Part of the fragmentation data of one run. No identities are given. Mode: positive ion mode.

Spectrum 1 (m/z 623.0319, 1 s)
289.9446; I=6 | 290.9262; I=5 | 331.9529; I=10 | 351.9577; I=7 | 393.9707; I=16
413.9754; I=12 | 415.9718; I=11 | 455.9880; I=16 | 475.9927; I=18 | 477.9882; I=29
540.0065; I=83 | 541.0084; I=10 | 558.0160; I=28 | 623.0316; I=100

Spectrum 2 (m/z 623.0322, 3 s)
331.9530; I=7 | 351.9594; I=6 | 353.9541; I=6 | 393.9711; I=19 | 413.9766; I=11
415.9731; I=10 | 455.9890; I=17 | 457.9835; I=6 | 475.9922; I=21 | 477.9886; I=32
540.0049; I=81 | 541.0090; I=7 | 558.0163; I=24 | 623.0312; I=100

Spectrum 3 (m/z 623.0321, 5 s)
289.9438; I=7 | 331.9500; I=6 | 351.9601; I=7 | 393.9702; I=17 | 413.9771; I=12
415.9715; I=9 | 455.9867; I=17 | 457.9827; I=7 | 475.9941; I=18 | 477.9880; I=30
540.0062; I=83 | 541.0050; I=9 | 558.0162; I=27 | 623.0316; I=100

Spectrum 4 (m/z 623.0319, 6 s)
289.9438; I=7 | 331.9526; I=10 | 351.9594; I=6 | 393.9712; I=21 | 413.9773; I=9
415.9699; I=10 | 455.9876; I=15 | 475.9937; I=19 | 477.9895; I=30 | 540.0069; I=79
541.0098; I=11 | 558.0175; I=27 | 559.0165; I=4 | 623.0325; I=100

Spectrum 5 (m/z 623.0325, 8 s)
331.9523; I=9 | 351.9603; I=7 | 353.9565; I=6 | 393.9693; I=20 | 413.9776; I=15
415.9716; I=10 | 455.9871; I=15 | 457.9859; I=6 | 475.9937; I=19 | 477.9890; I=35
540.0052; I=91 | 541.0040; I=10 | 558.0172; I=30 | 623.0320; I=100

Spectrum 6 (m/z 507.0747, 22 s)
207.0284; I=6 | 247.0213; I=100 | 248.0244; I=10 | 265.0316; I=25 | 266.0349; I=3
267.1211; I=2 | 367.0379; I=5 | 385.0481; I=5

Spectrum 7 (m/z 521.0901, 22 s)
179.0341; I=3 | 207.0291; I=7 | 208.0322; I=4 | 247.0212; I=100 | 248.0244; I=13
261.0349; I=5 | 265.0306; I=18 | 267.1207; I=6 | 279.0465; I=26 | 280.0536; I=5
281.0084; I=3 | 367.0393; I=3 | 414.9785; I=9 | 440.9525; I=5

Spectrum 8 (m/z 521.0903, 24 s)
207.0280; I=15 | 247.0217; I=100 | 248.0251; I=14 | 249.0214; I=2 | 261.0383; I=6
265.0318; I=15 | 267.1205; I=17 | 279.0475; I=25 | 280.0511; I=4 | 281.1340; I=5
296.9699; I=3 | 385.0521; I=3 | 398.9765; I=3 | 414.9770; I=5

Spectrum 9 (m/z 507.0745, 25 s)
207.0307; I=11 | 237.1078; I=2 | 247.0213; I=100 | 248.0247; I=11 | 249.0302; I=4
265.0316; I=17 | 266.0369; I=7 | 267.1211; I=9 | 298.9807; I=3 | 349.0333; I=3
367.0441; I=8 | 385.0472; I=5 | 468.9850; I=5 | 469.9896; I=3

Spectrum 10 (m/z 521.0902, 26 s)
207.0297; I=13 | 247.0207; I=100 | 248.0249; I=14 | 249.0283; I=3 | 261.0364; I=3
265.0340; I=12 | 267.1195; I=8 | 277.1411; I=4 | 279.0476; I=31 | 296.9698; I=3
367.0428; I=3 | 397.9693; I=4 | 414.9810; I=5 | 440.9576; I=8

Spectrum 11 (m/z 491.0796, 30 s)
165.0533; I=13 | 179.0327; I=12 | 207.0266; I=36 | 247.0209; I=100 | 249.0371; I=39
251.1297; I=10 | 265.0299; I=33 | 267.1211; I=14 | 283.0031; I=10 | 296.9710; I=11
349.0280; I=18 | 367.0340; I=28 | 387.0637; I=14 | 413.0468; I=26

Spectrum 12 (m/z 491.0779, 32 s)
207.0297; I=21 | 209.0444; I=8 | 247.0209; I=100 | 248.0238; I=9 | 249.0355; I=29
265.0298; I=16 | 266.0342; I=8 | 279.0458; I=13 | 282.9881; I=14 | 301.0010; I=10
367.0367; I=23 | 385.0473; I=16 | 414.0466; I=8 | 471.0005; I=9

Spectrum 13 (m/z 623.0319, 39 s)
207.0275; I=10 | 331.9517; I=6 | 351.9579; I=6 | 393.9703; I=16 | 413.9774; I=10
415.9733; I=10 | 455.9886; I=14 | 457.9825; I=5 | 475.9933; I=15 | 477.9885; I=25
540.0071; I=74 | 541.0076; I=8 | 558.0161; I=26 | 623.0326; I=100

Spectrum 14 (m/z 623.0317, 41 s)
207.0288; I=15 | 331.9528; I=6 | 351.9598; I=9 | 353.9583; I=4 | 393.9709; I=15
413.9746; I=12 | 415.9734; I=10 | 455.9873; I=14 | 475.9953; I=16 | 477.9891; I=30
540.0068; I=77 | 541.0103; I=8 | 558.0156; I=22 | 623.0333; I=100

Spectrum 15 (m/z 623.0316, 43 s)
207.0273; I=9 | 289.9455; I=5 | 331.9555; I=7 | 393.9713; I=14 | 413.9790; I=9
415.9706; I=10 | 455.9863; I=13 | 457.9825; I=6 | 475.9922; I=20 | 477.9895; I=25
540.0054; I=77 | 541.0061; I=9 | 558.0178; I=23 | 623.0311; I=100

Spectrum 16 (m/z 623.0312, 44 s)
125.9907; I=5 | 207.0285; I=11 | 331.9547; I=8 | 351.9563; I=5 | 393.9722; I=15
413.9759; I=15 | 415.9736; I=11 | 455.9888; I=17 | 475.9910; I=17 | 477.9891; I=34
540.0058; I=88 | 541.0106; I=8 | 558.0172; I=30 | 623.0319; I=100

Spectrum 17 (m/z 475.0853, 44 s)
165.0565; I=11 | 193.0489; I=14 | 207.0269; I=9 | 233.0422; I=30 | 247.0212; I=100
248.0261; I=17 | 265.0312; I=19 | 267.1202; I=12 | 282.9879; I=10 | 301.0004; I=10
347.0683; I=12 | 349.0261; I=16 | 367.0357; I=13 | 371.0709; I=14

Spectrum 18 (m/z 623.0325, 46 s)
289.9413; I=4 | 290.9281; I=4 | 331.9538; I=8 | 351.9611; I=5 | 393.9697; I=15
413.9769; I=11 | 415.9734; I=13 | 455.9878; I=11 | 475.9928; I=16 | 477.9877; I=27
540.0057; I=84 | 541.0071; I=8 | 558.0168; I=33 | 623.0333; I=100

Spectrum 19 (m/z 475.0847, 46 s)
165.0542; I=8 | 193.0488; I=12 | 207.0262; I=10 | 233.0421; I=28 | 247.0200; I=100
265.0311; I=18 | 267.1217; I=8 | 282.9908; I=9 | 300.9998; I=12 | 303.0354; I=8
347.0712; I=16 | 349.0281; I=11 | 353.0580; I=7 | 367.0417; I=13

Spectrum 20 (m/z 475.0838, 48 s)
165.0521; I=14 | 193.0472; I=14 | 207.0273; I=15 | 233.0427; I=34 | 247.0206; I=100
248.0258; I=12 | 265.0305; I=18 | 267.1203; I=13 | 282.9904; I=11 | 347.0720; I=8
349.0255; I=16 | 367.0388; I=18 | 371.0713; I=11 | 430.0331; I=8

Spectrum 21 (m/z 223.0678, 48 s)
68.9971; I=3 | 81.0340; I=3 | 105.0312; I=2 | 109.0296; I=3 | 123.0431; I=9
123.0804; I=3 | 137.0223; I=26 | 161.0234; I=20 | 165.0179; I=100 | 165.0546; I=2
166.0209; I=4 | 179.0337; I=95 | 180.0364; I=3 | 207.0284; I=29

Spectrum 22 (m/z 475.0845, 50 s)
165.0544; I=12 | 193.0478; I=13 | 207.0272; I=9 | 233.0405; I=35 | 247.0207; I=100
248.0251; I=21 | 265.0320; I=25 | 267.1202; I=7 | 282.9896; I=10 | 347.0681; I=13
349.0276; I=14 | 367.0424; I=11 | 371.0679; I=12 | 430.0364; I=6

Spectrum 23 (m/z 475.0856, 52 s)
193.0480; I=8 | 207.0257; I=16 | 233.0405; I=28 | 247.0209; I=100 | 248.0229; I=8
265.0325; I=34 | 267.1205; I=7 | 282.9911; I=10 | 300.9989; I=9 | 347.0728; I=16
349.0298; I=16 | 367.0394; I=16 | 371.0708; I=9 | 385.0459; I=11

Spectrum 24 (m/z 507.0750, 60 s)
247.0208; I=100 | 248.0237; I=12 | 249.0279; I=3 | 265.0319; I=22 | 266.0342; I=2
267.1194; I=2 | 400.9979; I=4

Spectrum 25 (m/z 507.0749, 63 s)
247.0218; I=100 | 248.0247; I=11 | 265.0323; I=27 | 266.0359; I=3 | 267.1212; I=3
367.0406; I=2 | 400.9934; I=8 | 426.9752; I=3 | 444.9818; I=3

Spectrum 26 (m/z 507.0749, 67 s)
247.0212; I=100 | 248.0246; I=14 | 265.0323; I=28 | 266.0354; I=5 | 267.1209; I=2
283.0455; I=2 | 295.1187; I=2 | 295.1519; I=2 | 398.9835; I=2 | 400.9963; I=6

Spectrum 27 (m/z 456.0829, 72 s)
165.0527; I=72 | 167.0690; I=17 | 193.0491; I=100 | 194.0515; I=21 | 207.0299; I=24
211.0593; I=90 | 233.0412; I=24 | 246.0728; I=24 | 285.0305; I=29 | 303.0398; I=25
347.0719; I=53 | 353.0587; I=26 | 371.0728; I=37 | 415.0567; I=28

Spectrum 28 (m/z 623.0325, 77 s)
207.0282; I=6 | 331.9547; I=9 | 351.9594; I=6 | 373.9670; I=5 | 393.9713; I=18
413.9754; I=8 | 415.9740; I=10 | 455.9874; I=15 | 475.9925; I=19 | 477.9874; I=26
540.0053; I=85 | 541.0092; I=9 | 558.0164; I=30 | 623.0304; I=100

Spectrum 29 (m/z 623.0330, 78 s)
207.0271; I=6 | 289.9449; I=6 | 331.9540; I=9 | 351.9608; I=6 | 393.9699; I=13
413.9764; I=11 | 415.9707; I=10 | 455.9884; I=16 | 475.9913; I=16 | 477.9882; I=29
540.0056; I=82 | 541.0073; I=8 | 558.0167; I=26 | 623.0317; I=100

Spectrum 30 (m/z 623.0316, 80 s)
289.9429; I=7 | 331.9531; I=9 | 351.9587; I=9 | 393.9702; I=16 | 413.9768; I=10
415.9726; I=11 | 455.9879; I=16 | 457.9794; I=5 | 475.9940; I=16 | 477.9891; I=33
540.0054; I=88 | 541.0057; I=9 | 558.0184; I=25 | 623.0344; I=100

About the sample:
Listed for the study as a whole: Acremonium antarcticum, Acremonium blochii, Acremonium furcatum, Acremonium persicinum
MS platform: impact HD
Preparation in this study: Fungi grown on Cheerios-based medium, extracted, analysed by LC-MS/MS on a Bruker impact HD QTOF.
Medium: Cheerios-based medium
Method: LC-MS/MS, Bruker impact HD
Data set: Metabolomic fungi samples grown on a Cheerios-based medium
